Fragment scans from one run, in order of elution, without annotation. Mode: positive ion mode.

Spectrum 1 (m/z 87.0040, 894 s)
87.005 Th, 999
86.096 Th, 148
86.003 Th, 123
86.962 Th, 103
87.070 Th, 45

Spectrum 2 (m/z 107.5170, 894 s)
86.006 Th, 999
95.011 Th, 557
97.953 Th, 281
77.000 Th, 228
79.020 Th, 205
88.956 Th, 181
104.032 Th, 157
104.017 Th, 143
87.003 Th, 138
80.939 Th, 133
78.015 Th, 109
95.063 Th, 105
97.008 Th, 86

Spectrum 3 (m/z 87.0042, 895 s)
87.005 Th, 999
78.000 Th, 71

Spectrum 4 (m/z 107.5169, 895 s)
79.021 Th, 999
86.004 Th, 999
95.011 Th, 975
97.950 Th, 919
106.000 Th, 611
96.008 Th, 460
97.936 Th, 325
105.001 Th, 317
88.952 Th, 309
77.000 Th, 254
97.985 Th, 222
93.947 Th, 214
104.019 Th, 190
103.103 Th, 174
98.947 Th, 151

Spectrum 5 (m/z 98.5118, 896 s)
87.004 Th, 999
96.009 Th, 850
77.999 Th, 130
95.012 Th, 94
90.947 Th, 66
86.007 Th, 59
97.010 Th, 33
90.009 Th, 13
89.965 Th, 11

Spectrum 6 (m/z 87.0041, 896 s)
87.004 Th, 999
85.007 Th, 189

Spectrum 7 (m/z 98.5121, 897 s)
87.004 Th, 999
96.010 Th, 408
77.999 Th, 121
90.948 Th, 63
86.007 Th, 49
97.009 Th, 31
88.005 Th, 22
95.012 Th, 19
82.997 Th, 17

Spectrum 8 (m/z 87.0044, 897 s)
87.005 Th, 999
84.960 Th, 66
78.000 Th, 57
82.998 Th, 26
77.002 Th, 16

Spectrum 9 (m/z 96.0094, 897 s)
87.005 Th, 999
96.009 Th, 479
86.007 Th, 291
77.999 Th, 110
90.948 Th, 80
85.007 Th, 48
88.951 Th, 31
77.001 Th, 26
89.941 Th, 19
83.917 Th, 18
80.001 Th, 16
85.952 Th, 16
94.014 Th, 14
82.993 Th, 13
88.008 Th, 12

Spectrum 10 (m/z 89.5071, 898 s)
87.004 Th, 999
77.999 Th, 72
86.007 Th, 67
88.004 Th, 38
79.017 Th, 13

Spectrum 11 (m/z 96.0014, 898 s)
87.004 Th, 999
86.007 Th, 336
90.947 Th, 191
77.999 Th, 138
82.999 Th, 25
88.009 Th, 16
94.066 Th, 14
87.081 Th, 13
94.010 Th, 13
75.949 Th, 13
77.004 Th, 11

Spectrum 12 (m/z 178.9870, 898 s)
134.955 Th, 999
139.962 Th, 446
152.967 Th, 434
157.974 Th, 259
111.968 Th, 247
95.973 Th, 143
168.959 Th, 114
158.969 Th, 93
150.954 Th, 83
155.976 Th, 68
140.956 Th, 59
135.959 Th, 54
79.019 Th, 52
131.972 Th, 52
159.970 Th, 51
120.941 Th, 50
102.927 Th, 47
90.948 Th, 46
84.959 Th, 44
100.942 Th, 43
160.966 Th, 42
89.942 Th, 39

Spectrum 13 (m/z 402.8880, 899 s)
342.887 Th, 999
134.955 Th, 553
336.807 Th, 468
282.881 Th, 378
264.871 Th, 350
318.795 Th, 279
354.817 Th, 279
178.946 Th, 252
334.810 Th, 211
208.886 Th, 205
226.892 Th, 205
150.949 Th, 186
196.951 Th, 181
324.873 Th, 167
190.876 Th, 159
352.817 Th, 153
224.898 Th, 137
298.819 Th, 131
326.872 Th, 131
317.845 Th, 129
288.837 Th, 120
326.815 Th, 120

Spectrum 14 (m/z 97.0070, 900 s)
87.004 Th, 999
86.007 Th, 98
77.999 Th, 75
90.947 Th, 62
95.011 Th, 28

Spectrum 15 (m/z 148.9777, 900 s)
126.971 Th, 999
140.950 Th, 788
123.963 Th, 594
108.959 Th, 461
144.983 Th, 370
100.944 Th, 340
107.952 Th, 301
123.993 Th, 301
128.019 Th, 284
116.964 Th, 263
148.974 Th, 263
134.001 Th, 215
105.956 Th, 198
113.965 Th, 181
114.971 Th, 168
131.977 Th, 168
90.950 Th, 164
110.085 Th, 164
124.976 Th, 159
135.126 Th, 159
128.963 Th, 155
141.957 Th, 155

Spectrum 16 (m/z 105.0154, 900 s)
84.960 Th, 999
102.013 Th, 537
90.020 Th, 470
95.011 Th, 378
99.949 Th, 361
102.945 Th, 361
79.021 Th, 327
96.956 Th, 302
91.075 Th, 243
93.956 Th, 243
99.022 Th, 218
97.990 Th, 210
100.947 Th, 210
74.933 Th, 193
81.037 Th, 160
100.935 Th, 151
95.950 Th, 134

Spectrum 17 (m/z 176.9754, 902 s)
134.958 Th, 999
152.969 Th, 470
90.949 Th, 128
84.962 Th, 124
128.952 Th, 124
159.971 Th, 124
132.968 Th, 108
114.974 Th, 105
155.979 Th, 105
150.949 Th, 103
133.990 Th, 95
138.950 Th, 91
150.974 Th, 89
157.974 Th, 85
116.978 Th, 70
131.002 Th, 66
169.931 Th, 66
161.983 Th, 62
118.938 Th, 60
152.996 Th, 60
174.984 Th, 58
92.058 Th, 56

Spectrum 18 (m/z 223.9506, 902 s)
159.971 Th, 999
141.960 Th, 458
182.984 Th, 227
97.969 Th, 186
115.980 Th, 149
131.976 Th, 137
143.961 Th, 105
198.958 Th, 103
126.970 Th, 90
180.944 Th, 85
177.983 Th, 72
85.948 Th, 70
113.965 Th, 61
135.966 Th, 57
161.973 Th, 57
178.954 Th, 57
140.960 Th, 54
179.104 Th, 49
184.964 Th, 48
84.963 Th, 47
128.972 Th, 45
200.962 Th, 45

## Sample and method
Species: Mus musculus
Instrument: maXis
Study: CalTech murine model autism study
